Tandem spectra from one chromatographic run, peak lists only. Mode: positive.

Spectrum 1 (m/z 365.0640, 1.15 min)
mz,intensity
43.0165,104
85.0638,999
85.0952,112
85.1102,49
101.9645,310
113.9395,958
113.9784,53
189.0213,304
201.8191,265
203.0512,356
203.1144,24
227.0819,792
227.1384,44
342.3009,91

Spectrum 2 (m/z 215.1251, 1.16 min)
mz,intensity
53.8430,88
62.6842,313
62.7053,52
63.9869,28
66.2849,57
77.0373,590
80.9909,999
114.2538,154

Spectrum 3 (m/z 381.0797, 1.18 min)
mz,intensity
44.0492,427
97.9668,721
98.0127,42
110.9749,442
127.0583,80
158.9939,230
245.9172,197
269.2368,67
270.1066,505
270.1535,24
286.0950,294
292.1070,679
293.0316,434
381.0797,999

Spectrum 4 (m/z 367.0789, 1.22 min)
mz,intensity
81.0681,185
83.0840,361
85.0636,81
87.0003,371
97.0282,999
109.1008,508
128.9614,131
142.9633,117
155.2021,38
157.0068,209
158.0949,352
159.0435,116
167.9958,260
184.0721,102
186.0929,205
186.9919,175
200.0673,305
309.2408,53

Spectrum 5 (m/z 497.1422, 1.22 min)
mz,intensity
107.0483,999
107.1010,67
109.9894,145
119.0872,204
119.1087,21
175.8378,117
196.9473,265
196.9847,23
223.0524,968
223.1311,35
246.9750,74
260.1866,281
440.9476,97
479.1853,312

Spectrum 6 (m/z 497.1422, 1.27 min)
mz,intensity
140.0692,16
157.1199,19
161.1312,23
186.2217,23
213.1250,9
216.2323,11
231.1321,5
382.0833,6
407.1575,13
413.1728,8
456.2211,7
497.1417,999

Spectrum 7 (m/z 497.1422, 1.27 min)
mz,intensity
116.0363,23
133.0606,75
146.1045,193
149.0936,24
159.1154,29
174.0990,183
233.0315,93
236.8602,14
247.1417,92
247.1678,16
299.1358,22
381.1166,155
411.1867,55
415.0358,62
453.9797,67
492.2825,73
494.1976,103
497.1446,999

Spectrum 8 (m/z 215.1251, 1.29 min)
mz,intensity
43.0167,49
95.0493,124
95.0968,5
100.9313,198
100.9725,9
128.0614,35
154.0763,64
167.0909,15
173.1402,7
178.9562,31
215.1259,999

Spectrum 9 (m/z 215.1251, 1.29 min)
mz,intensity
56.9343,448
91.0537,999
91.0789,115
92.9013,441
94.9780,257
129.0683,35
142.0783,726
142.1223,42
147.0093,629

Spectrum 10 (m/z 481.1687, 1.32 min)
mz,intensity
40.9604,22
109.0638,8
118.0855,12
127.0390,11
129.0152,15
140.0652,15
159.0276,19
181.1517,7
193.1237,7
227.0510,18
232.0721,20
306.0969,10
315.0794,7
371.1625,9
437.1767,18
478.0208,9
478.4742,9
481.1677,999

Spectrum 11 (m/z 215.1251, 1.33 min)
mz,intensity
58.0685,29
95.0519,22
115.0535,200
128.0623,999
128.1050,43
182.1058,342

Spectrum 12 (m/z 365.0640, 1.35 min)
mz,intensity
103.0536,25
108.0881,47
185.0411,383
185.8310,10
187.0548,18
203.0529,999
203.1236,18
203.1931,23
203.2374,33
211.1069,32
217.0079,15
270.1070,98
287.1049,104
292.1900,28
305.1905,30
333.0838,62
333.1068,33
338.3607,36

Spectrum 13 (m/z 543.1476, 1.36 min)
mz,intensity
81.0687,693
119.0864,487
131.0486,723
158.9936,657
163.0388,464
178.0849,399
202.1223,445
219.0995,402
231.0274,574
245.2074,583
254.1093,415
277.1801,394
287.1230,438
289.0529,999
295.1840,503
299.9220,430
320.1098,643
351.1443,862

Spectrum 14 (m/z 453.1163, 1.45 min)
mz,intensity
83.0476,10
85.0266,13
98.9729,10
145.0463,6
203.0517,11
238.0139,11
254.1843,6
275.1615,6
307.1022,11
332.1289,7
388.3844,9
421.1596,41
453.1155,999

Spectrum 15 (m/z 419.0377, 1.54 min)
mz,intensity
85.0264,27
109.1005,43
153.1259,230
171.1369,28
184.0046,24
233.0416,41
271.1053,50
281.0633,38
281.1398,32
366.1272,21
369.1045,53
369.1446,51
371.1397,30
375.1774,46
384.1806,36
387.1180,56
401.0957,25
419.0380,999

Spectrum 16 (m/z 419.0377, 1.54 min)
mz,intensity
43.0286,335
87.0069,351
98.9746,353
127.0390,323
153.1273,999
158.9965,340
225.0217,241
233.0234,263
248.0292,369
253.0981,238
261.2219,367
287.0998,215
298.1060,281
309.0870,477
324.1007,357
341.1137,312
372.1258,335
375.1743,215

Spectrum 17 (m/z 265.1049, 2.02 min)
mz,intensity
71.0478,500
81.0695,869
81.0889,142
104.9847,755
136.9305,255
144.9802,246
193.0846,999
193.1514,55
193.2043,159

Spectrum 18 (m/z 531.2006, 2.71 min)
mz,intensity
157.0986,87
195.0571,81
195.0743,55
255.0715,92
261.1137,28
265.0626,346
266.0642,27
283.0728,217
283.1077,221
295.0993,34
341.1131,27
343.1296,999
343.2278,23
343.8470,19
371.1269,153
372.1243,37
422.6831,54
431.1510,46

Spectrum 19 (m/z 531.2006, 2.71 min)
mz,intensity
127.0154,497
142.0765,300
157.1012,999
187.0272,329
194.0681,415
195.0765,325
215.0205,288
245.1181,302
255.0741,598
255.1070,381
263.2314,321
265.0612,492
283.0714,242
283.1062,357
283.2610,202
333.1303,470
343.1278,481
431.1445,232

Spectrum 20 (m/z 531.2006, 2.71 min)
mz,intensity
56.0564,208
56.0769,42
98.9745,917
99.0166,26
129.0686,112
142.0781,466
142.1179,23
157.1013,999
157.1534,42
193.0636,284
221.1323,113
221.1480,27
222.9452,57
264.0851,25
270.0586,44
320.0738,132
430.1963,141
448.1608,153

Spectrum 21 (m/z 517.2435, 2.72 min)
mz,intensity
83.0100,339
111.0046,110
111.0411,881
142.0775,53
157.1012,586
157.1626,21
158.1044,23
179.0832,574
179.1491,20
239.1046,29
245.1172,16
249.0887,999
250.0929,22
267.0992,114
267.1342,54
327.1565,135
355.1512,128
415.1718,19

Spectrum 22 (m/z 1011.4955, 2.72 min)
mz,intensity
83.0099,39
111.0050,15
111.0412,145
157.1003,26
179.0831,130
239.1036,16
249.0887,172
267.0990,89
267.1352,94
327.1568,999
328.1605,34
355.1519,200
415.1724,91
517.2410,999
518.2437,39

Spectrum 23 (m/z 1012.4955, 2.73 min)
mz,intensity
83.0099,361
111.0049,111
111.0411,999
112.0448,91
157.1009,248
158.1046,114
179.0830,568
180.0860,177
239.1036,46
249.0886,778
250.0921,314
267.0994,198
267.1344,96
268.1023,52
327.1571,441
328.1601,211
355.1520,75
356.1548,60

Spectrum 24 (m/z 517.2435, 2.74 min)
mz,intensity
83.0098,422
111.0049,85
111.0412,910
142.0779,28
157.1009,572
158.1041,13
179.0830,521
223.1086,20
239.1034,30
245.1170,16
249.0884,999
250.0919,21
267.0994,106
267.1337,42
327.1570,130
355.1515,111
415.1718,15

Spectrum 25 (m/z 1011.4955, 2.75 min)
mz,intensity
83.0098,34
111.0047,12
111.0412,180
157.1010,26
179.0830,147
239.1038,23
249.0885,222
267.0992,96
267.1352,88
327.1571,999
328.1601,32
355.1516,236
415.1728,90
517.2415,934
518.2444,44

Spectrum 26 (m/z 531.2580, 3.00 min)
mz,intensity
83.0098,66
111.0046,28
125.0570,485
157.1004,66
179.0831,240
239.1044,39
249.0890,394
249.1682,11
250.0910,12
267.0996,147
281.1509,91
341.1726,999
342.1766,45
351.1561,12
369.1671,129
429.1885,53
531.2565,130

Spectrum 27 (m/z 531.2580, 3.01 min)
mz,intensity
83.0097,236
111.0046,82
125.0570,999
142.0772,30
157.1008,433
158.1041,21
179.0826,292
180.0867,16
223.1083,16
239.1033,21
245.1174,26
249.0882,988
250.0923,32
267.0986,91
281.1510,60
341.1726,154
369.1668,71
429.1877,26

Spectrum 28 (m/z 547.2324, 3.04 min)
mz,intensity
125.0562,73
141.0305,170
147.0801,56
157.1002,280
189.0890,32
195.0775,999
217.0830,33
243.0912,38
255.0714,81
255.0974,153
265.0617,173
283.0730,63
297.1244,62
297.1479,116
357.1459,280
385.1426,56
452.3043,35
516.1740,37

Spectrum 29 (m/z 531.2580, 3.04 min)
mz,intensity
83.0100,301
83.0466,17
111.0050,75
125.0573,893
125.1121,25
142.0774,16
157.1007,488
157.1629,15
179.0832,307
239.1021,37
249.0888,999
249.1654,34
250.0927,37
267.0991,105
281.1510,49
341.1717,159
369.1678,106
429.1875,31

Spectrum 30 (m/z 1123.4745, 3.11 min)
mz,intensity
517.2046,999
517.3165,31
518.2065,18
629.2563,294
630.2578,15
1123.4723,105

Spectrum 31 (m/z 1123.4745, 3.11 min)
mz,intensity
55.0534,68
83.0487,332
143.0855,35
159.0999,49
181.0828,914
193.0844,33
227.0874,49
231.0991,40
259.0969,24
291.1227,293
293.1125,25
369.1309,41
417.1522,371
469.1823,82
517.2034,999
518.2048,28
569.2326,35
629.2559,369

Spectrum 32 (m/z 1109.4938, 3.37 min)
mz,intensity
529.2048,999
530.2076,42
601.2607,22
603.2781,296
604.2791,11
1109.4916,130

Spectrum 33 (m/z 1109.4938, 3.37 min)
mz,intensity
55.0536,31
83.0490,280
193.0837,924
193.1538,33
239.0876,60
255.0989,27
291.1231,292
299.0874,21
317.0996,27
399.2130,28
429.1524,279
443.2025,70
503.2238,41
529.2053,999
529.3198,32
530.2087,49
543.2557,126
603.2786,483

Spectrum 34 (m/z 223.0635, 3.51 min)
mz,intensity
45.0146,297
56.9638,193
65.0377,96
73.0463,832
75.0250,197
81.0006,91
115.0035,72
117.0186,72
118.9969,476
133.0132,587
160.9522,63
162.9703,470
164.9858,121
175.9764,282
188.9866,159
189.0219,216
191.0010,999
207.0287,74

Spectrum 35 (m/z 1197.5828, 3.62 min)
mz,intensity
195.0773,52
217.0864,11
231.1005,21
237.0886,25
277.1067,12
309.1476,32
341.1360,18
369.1303,17
371.1458,132
387.1390,30
431.1650,11
469.1838,49
485.2144,99
545.2346,38
585.2668,115
645.2332,25
645.2883,999
646.2928,40

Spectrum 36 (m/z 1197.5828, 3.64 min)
mz,intensity
431.1639,27
545.2362,21
575.2816,123
645.2864,999
645.4097,17
645.8975,11
646.2903,38
831.1838,15
1197.5778,387

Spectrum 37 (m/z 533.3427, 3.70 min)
mz,intensity
343.2490,19
362.1593,10
362.2218,999
362.7244,293
362.8144,15
363.2264,20
381.1949,24
533.3417,107

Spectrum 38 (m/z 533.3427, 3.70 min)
mz,intensity
57.0334,14
57.0696,15
191.1024,11
223.2052,11
269.2111,60
307.1576,49
321.1728,25
325.1689,91
325.2363,52
326.1703,17
343.2483,205
344.2514,38
362.2216,999
362.7240,308
362.7951,16
363.2235,12
381.1949,258
382.1989,39

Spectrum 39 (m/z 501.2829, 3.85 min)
mz,intensity
43.0535,15
83.0487,49
186.2198,16
203.1783,11
207.1138,16
229.1221,20
251.1037,682
251.1636,24
252.1064,26
269.1142,181
291.1258,12
357.1667,999
357.2628,22
358.1686,33
379.1688,12
401.1588,25
465.2661,12
501.2824,469

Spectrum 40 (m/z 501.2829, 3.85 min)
mz,intensity
43.0169,25
83.0476,30
156.0913,17
160.0768,19
207.1140,51
225.1198,26
229.1197,26
247.1332,26
251.1038,999
251.1823,25
252.1082,38
269.1145,509
270.1170,22
357.1666,470
358.1722,23
401.1563,14
403.1487,14
483.3551,14

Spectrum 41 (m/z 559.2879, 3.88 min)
mz,intensity
83.0096,68
111.0408,352
157.0984,96
179.0823,262
223.0615,74
239.1021,61
249.0883,434
267.0978,142
267.1339,103
284.0442,37
327.1562,999
328.1588,37
355.1511,185
356.0677,35
357.0683,41
374.0981,46
415.1729,64
559.2888,175

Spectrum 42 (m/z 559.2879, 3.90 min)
mz,intensity
83.0092,255
111.0411,346
157.1024,113
179.0822,439
223.0636,108
225.0571,128
249.0883,435
267.0989,189
282.0503,86
300.0789,72
327.1555,999
355.1503,144
356.0708,76
357.0681,103
358.0706,315
374.0991,113
524.1136,72
559.2864,295

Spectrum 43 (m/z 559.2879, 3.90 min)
mz,intensity
83.0102,428
111.0045,112
111.0410,881
157.1004,359
179.0836,558
223.0626,160
225.0623,219
239.1045,105
249.0885,999
250.0882,148
267.1350,179
270.2789,109
283.0495,217
284.0479,145
327.1541,258
356.0716,420
357.0656,177
358.0663,305

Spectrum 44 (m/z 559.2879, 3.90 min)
mz,intensity
73.0466,728
74.0454,171
75.0424,235
76.0454,260
79.0527,172
83.0096,418
141.0672,183
142.0767,212
157.0994,999
207.0328,269
224.0654,257
266.9976,237
268.9975,329
269.9975,389
282.0512,601
283.0492,245
284.0511,212
358.0732,200

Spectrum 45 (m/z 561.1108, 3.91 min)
mz,intensity
60.0428,96
76.9974,44
149.0601,38
209.0315,190
210.0280,237
239.2444,30
268.9954,214
269.9915,286
284.0433,116
286.0497,76
329.3643,99
402.0960,71
402.7721,36
425.1695,134
456.1986,29
515.3167,316
543.0977,159
561.1106,999

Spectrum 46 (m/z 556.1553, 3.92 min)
mz,intensity
73.0473,12
223.0637,177
225.0427,91
266.9980,12
281.0513,155
282.0506,12
297.0828,53
299.0609,36
355.0706,999
355.1637,30
356.0717,63
371.1012,399
372.1039,45
373.0811,35
429.0894,19
503.1089,32
521.1174,121
522.1207,20

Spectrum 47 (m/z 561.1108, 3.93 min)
mz,intensity
43.0163,115
73.0463,413
76.0467,168
79.0534,203
103.0124,103
208.0323,213
209.0266,324
211.0380,97
268.0160,205
268.9942,214
270.0001,122
273.2387,50
275.0801,164
282.0486,89
284.0451,141
286.0502,280
357.0679,67
561.1097,999

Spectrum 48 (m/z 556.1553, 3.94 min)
mz,intensity
73.0468,27
209.0118,14
223.0633,241
224.0648,15
225.0426,84
281.0515,196
297.0817,78
299.0613,49
355.0702,999
355.1635,30
356.0702,73
371.1011,520
372.1016,31
373.0795,22
429.0895,30
503.1064,28
521.1183,188
522.1175,19

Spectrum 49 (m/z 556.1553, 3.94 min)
mz,intensity
73.0464,46
207.0313,68
209.0090,11
223.0629,253
224.0645,14
225.0425,94
266.9985,47
281.0512,268
282.0526,21
297.0805,38
341.0185,15
355.0700,999
356.0697,93
371.1004,132
372.1027,16
429.0884,44
430.0865,12

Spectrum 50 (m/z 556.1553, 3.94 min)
mz,intensity
45.0143,24
45.0324,18
73.0464,999
73.0890,35
147.0641,40
207.0319,676
207.1036,18
209.0128,62
223.0620,122
250.9683,21
265.0195,32
266.9988,659
267.9979,27
281.0504,622
282.0500,25
326.9670,19
341.0175,59
355.0694,179

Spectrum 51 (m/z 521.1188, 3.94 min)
mz,intensity
131.0468,26
147.0649,59
207.0316,49
223.0631,999
223.1218,23
281.0506,982
281.1374,37
297.0821,247
297.2310,35
298.0838,86
299.0600,149
377.1561,24
400.9788,30
409.2935,43
435.2127,27
503.1076,263
504.1095,102
521.1160,42

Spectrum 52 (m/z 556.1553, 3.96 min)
mz,intensity
207.0307,23
223.0629,269
225.0419,124
226.0442,13
281.0511,131
297.0820,87
298.0811,15
299.0591,63
355.0697,999
355.1613,24
356.0709,51
371.1007,460
372.1039,22
373.0792,49
429.0909,27
503.1064,55
521.1179,119
522.1194,19

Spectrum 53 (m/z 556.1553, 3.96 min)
mz,intensity
73.0460,46
89.0606,21
207.0300,19
209.0120,20
223.0635,210
225.0418,112
266.9981,33
281.0503,202
282.0512,23
297.0805,16
355.0302,14
355.0694,999
355.1396,28
355.1627,21
356.0708,94
371.1017,70
429.0925,20
503.1077,13

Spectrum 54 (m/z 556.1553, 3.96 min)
mz,intensity
45.0150,28
73.0462,999
73.0889,34
147.0650,34
207.0317,870
207.1051,27
208.0303,30
209.0143,36
223.0617,134
250.9672,39
265.0182,26
266.9988,856
267.9979,80
281.0507,638
281.1142,26
320.0552,25
341.0167,80
355.0695,416

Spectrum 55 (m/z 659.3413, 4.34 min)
mz,intensity
83.0099,218
111.0041,97
111.0412,705
111.0798,37
157.1008,214
179.0829,717
239.1039,67
249.0886,968
267.0989,195
267.1338,88
267.1562,396
267.2162,26
327.1566,999
327.2513,25
328.1615,47
355.1522,124
415.1719,49
659.3414,49

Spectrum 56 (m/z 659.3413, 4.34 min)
mz,intensity
57.0688,23
83.0097,217
85.1015,24
111.0045,82
111.0413,299
112.0064,20
121.0981,22
142.0769,127
157.1009,999
157.1641,26
179.0831,69
249.0883,400
267.1013,21
267.1558,120
268.1563,40
355.1510,29
449.1964,24
456.1874,19

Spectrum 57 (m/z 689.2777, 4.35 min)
mz,intensity
524.3832,323
543.1874,396
555.1829,189
571.2488,302
577.5084,668
589.2357,219
591.4848,237
602.2339,357
630.2318,999
657.2128,297
671.2731,245

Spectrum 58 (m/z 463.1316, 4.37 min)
mz,intensity
73.0462,33
149.0442,353
167.0539,74
207.0320,75
223.0633,999
224.0667,30
265.0201,28
266.9998,78
281.0511,801
282.0517,28
297.0822,841
298.0821,49
341.0180,40
355.0694,353
356.0701,34
371.1006,500
429.0881,89
445.1212,64

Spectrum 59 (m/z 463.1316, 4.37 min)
mz,intensity
73.0465,170
147.0639,13
149.0440,151
207.0322,318
207.0859,11
207.1065,12
208.0337,15
223.0637,704
223.1377,23
224.0648,48
265.0206,38
266.9991,143
281.0513,999
281.1331,27
282.0511,26
297.0816,71
341.0174,106
355.0704,319

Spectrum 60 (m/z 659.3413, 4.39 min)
mz,intensity
81.0693,21
83.0099,158
88.0742,29
111.0037,22
111.0411,318
124.0421,22
129.0688,33
141.0678,23
142.0759,97
156.0923,31
157.1005,999
157.1629,31
168.0909,26
179.0828,109
249.0887,408
250.0934,34
267.1557,233
355.1519,90

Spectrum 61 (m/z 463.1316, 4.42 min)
mz,intensity
73.0466,34
149.0442,313
167.0548,40
207.0320,69
223.0635,999
224.0647,33
266.9991,37
281.0510,722
282.0507,25
297.0823,724
298.0830,30
341.0174,51
355.0698,406
356.0703,23
371.1011,345
372.1024,18
429.0884,81
445.1194,34

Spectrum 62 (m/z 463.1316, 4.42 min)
mz,intensity
73.0465,131
147.0651,16
149.0447,156
207.0320,286
223.0635,811
224.0647,29
265.0195,16
266.9991,122
281.0511,999
282.0517,51
297.0815,46
341.0175,55
355.0698,240
356.0709,12
371.1011,10

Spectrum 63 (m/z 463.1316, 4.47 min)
mz,intensity
73.0461,147
147.0655,11
149.0441,205
191.0000,19
192.9771,12
207.0320,344
207.1033,11
223.0633,817
223.1370,27
224.0648,38
265.0161,14
266.9986,139
267.9985,14
281.0510,999
282.0511,42
297.0820,50
341.0169,58
355.0703,281

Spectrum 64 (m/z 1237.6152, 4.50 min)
mz,intensity
83.0486,124
215.1648,16
237.1456,435
238.1496,11
283.1517,20
291.1227,164
401.1559,24
473.2144,166
474.2136,11
527.2585,47
573.2671,999
574.2708,45
587.2823,20
627.3141,49
687.3346,303
688.3364,33

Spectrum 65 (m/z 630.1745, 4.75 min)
mz,intensity
73.0461,651
73.0786,23
147.0645,70
149.0436,21
192.9794,13
207.0319,454
223.0629,383
224.0669,27
265.0182,21
266.9986,569
267.9989,32
281.0505,999
282.0506,53
341.0180,203
342.0209,14
355.0703,501
356.0698,33
429.0881,26

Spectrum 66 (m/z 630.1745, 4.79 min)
mz,intensity
57.0316,31
73.0460,999
73.0789,37
74.0487,30
147.0650,146
163.1465,30
207.0328,429
223.0627,291
224.0646,54
265.0219,39
266.9983,939
281.0504,988
282.0501,84
339.0380,44
341.0175,438
355.0696,699
356.0683,31
429.0885,31

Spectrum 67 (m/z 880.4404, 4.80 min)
mz,intensity
71.0844,36
88.0753,95
98.9744,31
144.0841,24
191.1031,28
270.2782,793
270.3248,50
270.8147,20
344.2939,68
345.3001,28
355.0699,22
489.0547,29
510.3444,25
575.5005,20
862.4297,28
875.1571,25
877.6957,23
880.4403,999

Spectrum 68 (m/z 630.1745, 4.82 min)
mz,intensity
73.0465,21
101.0713,13
207.0311,23
223.0634,258
225.0422,45
266.9991,24
281.0508,201
297.0828,70
298.0833,12
341.0177,49
355.0697,999
355.1415,31
356.0717,30
371.0999,211
415.0304,19
429.0878,259
430.0851,18
445.1178,37

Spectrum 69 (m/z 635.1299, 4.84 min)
mz,intensity
60.0444,16
104.1052,21
149.1298,8
165.1247,7
211.1695,10
343.0108,8
409.2704,8
516.2166,6
617.1266,7
617.2458,6
631.4375,5
635.1292,999

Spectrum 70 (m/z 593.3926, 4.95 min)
mz,intensity
431.1866,68
433.2360,52
446.2106,29
447.2183,117
459.2165,84
460.2256,207
461.2328,200
462.2382,46
473.2308,29
492.2509,53
505.2242,154
519.2395,34
533.2549,999
533.3682,34
534.2582,147
561.2493,37
564.2360,39
565.2794,59

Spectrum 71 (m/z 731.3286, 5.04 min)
mz,intensity
102.1091,9
291.1512,11
409.3480,26
419.0397,26
491.0519,13
569.4978,10
613.2972,20
649.2604,19
698.2495,19
699.3021,215
699.4025,9
699.7314,11
700.3032,30
703.3391,11
713.3226,13
726.7836,9
727.0878,10
731.3264,999

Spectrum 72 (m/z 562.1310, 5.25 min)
mz,intensity
43.0535,153
170.9701,421
171.0273,18
212.0320,251
212.0466,83
236.1752,79
284.1243,21
544.3985,280
546.0932,77
558.5506,210
558.5865,39
562.1312,999

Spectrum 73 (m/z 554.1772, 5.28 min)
mz,intensity
73.0466,75
207.0321,45
223.0634,435
224.0643,18
266.9995,108
281.0512,175
297.0823,63
341.0176,24
355.0701,999
356.0705,55
371.1009,383
372.1019,21
429.0874,26

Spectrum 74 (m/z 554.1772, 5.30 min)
mz,intensity
73.0463,98
207.0319,52
223.0634,373
223.1365,11
224.0640,12
266.9988,121
281.0511,194
282.0502,13
297.0818,65
339.0363,11
341.0161,24
355.0696,999
356.0703,64
371.1013,338
371.1718,11
372.1005,16
415.0352,11
429.0873,21

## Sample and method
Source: Thapsia garganica
Preparation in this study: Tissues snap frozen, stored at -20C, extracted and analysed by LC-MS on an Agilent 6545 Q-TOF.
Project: Thapsia Chemical Defense
